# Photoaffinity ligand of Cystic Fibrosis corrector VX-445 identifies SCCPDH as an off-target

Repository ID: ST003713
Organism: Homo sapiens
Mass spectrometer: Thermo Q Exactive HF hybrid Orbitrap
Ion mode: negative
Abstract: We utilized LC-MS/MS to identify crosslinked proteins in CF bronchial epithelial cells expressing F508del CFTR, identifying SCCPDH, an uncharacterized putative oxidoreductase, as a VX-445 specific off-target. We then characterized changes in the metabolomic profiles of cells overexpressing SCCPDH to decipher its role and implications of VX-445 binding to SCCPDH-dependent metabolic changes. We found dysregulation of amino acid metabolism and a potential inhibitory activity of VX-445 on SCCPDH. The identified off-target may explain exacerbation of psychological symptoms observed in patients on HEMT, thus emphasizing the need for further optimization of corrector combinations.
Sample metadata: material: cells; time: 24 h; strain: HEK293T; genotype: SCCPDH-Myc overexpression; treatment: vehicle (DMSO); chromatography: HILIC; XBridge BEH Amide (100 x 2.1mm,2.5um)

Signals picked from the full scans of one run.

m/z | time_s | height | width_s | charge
939.859 | 372 | 2.4e4 | 5 | -
531.932 | 372 | 9.0e4 | 6 | 1
599.920 | 372 | 8.2e4 | 6 | 1
215.159 | 373 | 1.9e5 | 6 | -
152.119 | 373 | 6.2e4 | 6 | -
463.944 | 373 | 9.8e4 | 8 | 1
395.957 | 373 | 9.7e4 | 11 | -
623.085 | 373 | 2.5e4 | 4 | -
327.970 | 374 | 8.8e4 | 12 | -
555.098 | 374 | 3.6e4 | 4 | -
487.110 | 374 | 3.0e4 | 5 | -
419.122 | 374 | 3.0e4 | 6 | -
181.066 | 374 | 2.4e4 | 3 | -
306.086 | 375 | 2.7e4 | 4 | -
208.072 | 376 | 2.9e4 | 11 | -
163.061 | 376 | 4.1e4 | 7 | -
179.056 | 377 | 1.7e5 | 4 | -
295.065 | 377 | 5.7e4 | 7 | -
271.104 | 378 | 1.0e5 | 6 | -
157.011 | 378 | 2.8e4 | 38 | -
394.891 | 378 | 2.5e4 | 40 | -
219.045 | 378 | 8.3e4 | 6 | -
217.048 | 378 | 2.3e5 | 6 | -
132.867 | 379 | 1.1e5 | 8 | -
254.926 | 379 | 2.3e4 | 38 | -
116.928 | 379 | 9.7e4 | 4 | -
244.067 | 379 | 4.1e4 | 6 | -
136.862 | 380 | 3.2e4 | 7 | -
134.865 | 380 | 4.0e4 | 7 | -
134.864 | 381 | 6.9e4 | 7 | -
326.903 | 381 | 2.2e4 | 37 | -
190.928 | 385 | 6.2e4 | 40 | -
120.012 | 388 | 4.0e4 | 6 | -
187.999 | 388 | 3.0e4 | 7 | -
164.956 | 388 | 2.8e4 | 38 | -
161.045 | 389 | 3.5e4 | 8 | -
102.957 | 389 | 3.1e4 | 38 | -
215.033 | 389 | 2.1e5 | 8 | 1
269.088 | 389 | 4.7e4 | 9 | -
293.049 | 389 | 3.9e4 | 8 | -
119.034 | 389 | 3.8e4 | 8 | -
225.061 | 390 | 2.2e5 | 8 | 1
242.052 | 390 | 5.7e4 | 8 | -
71.014 | 390 | 3.8e4 | 7 | -
143.034 | 390 | 2.3e4 | 8 | -
101.024 | 391 | 2.9e4 | 9 | -
514.673 | 396 | 7.4e4 | 6 | 2
211.001 | 398 | 7.8e4 | 7 | -
235.926 | 399 | 7.1e4 | 47 | -
115.920 | 399 | 4.9e4 | 32 | -
261.073 | 402 | 3.7e4 | 4 | -
185.022 | 403 | 3.3e4 | 6 | -
129.975 | 403 | 4.5e4 | 39 | -
144.923 | 404 | 3.7e4 | 53 | -
500.658 | 404 | 2.4e4 | 6 | -
209.066 | 404 | 2.2e4 | 6 | -
245.043 | 404 | 3.5e4 | 7 | -
136.862 | 406 | 2.3e4 | 12 | -
116.928 | 409 | 1.6e5 | 38 | -
299.098 | 409 | 2.7e4 | 6 | -
134.864 | 410 | 4.6e4 | 22 | -
285.073 | 410 | 2.8e4 | 4 | -
136.862 | 410 | 2.2e4 | 8 | -
303.083 | 410 | 1.2e5 | 4 | 1
325.065 | 410 | 4.7e4 | 4 | -
134.865 | 410 | 2.9e4 | 21 | -
146.965 | 411 | 6.4e4 | 20 | -
132.867 | 412 | 7.7e4 | 22 | -
302.099 | 412 | 2.3e4 | 6 | -
266.037 | 414 | 3.3e4 | 2 | -
334.025 | 414 | 2.6e4 | 2 | -
351.101 | 414 | 4.5e4 | 3 | -
215.040 | 414 | 4.3e4 | 3 | -
250.021 | 414 | 2.6e4 | 3 | -
188.020 | 414 | 2.3e4 | 3 | -
198.049 | 415 | 2.0e5 | 6 | 1
436.165 | 415 | 4.0e4 | 4 | -
545.253 | 416 | 3.6e4 | 7 | -
112.051 | 416 | 8.2e4 | 2 | -
173.926 | 416 | 4.3e4 | 3 | -
676.323 | 416 | 3.3e4 | 5 | -
100.933 | 418 | 1.1e5 | 50 | -
654.341 | 418 | 7.7e4 | 5 | 1
107.025 | 418 | 5.8e4 | 81 | -
261.064 | 418 | 3.2e4 | 7 | -
785.412 | 418 | 5.3e4 | 4 | -
523.271 | 418 | 4.4e4 | 5 | -
99.926 | 418 | 3.7e4 | 29 | -
171.946 | 418 | 4.7e4 | 7 | -
700.347 | 419 | 2.3e4 | 6 | -
392.201 | 419 | 8.4e4 | 6 | -
763.362 | 419 | 2.3e4 | 4 | -
261.132 | 419 | 1.8e5 | 6 | 1
116.928 | 419 | 1.4e5 | 1 | -
131.058 | 419 | 4.1e4 | 5 | -
105.019 | 420 | 4.7e4 | 6 | -
112.051 | 420 | 1.7e5 | 7 | -
226.083 | 420 | 9.7e4 | 5 | 1
274.974 | 420 | 3.2e4 | 4 | -
337.029 | 420 | 2.3e4 | 7 | -
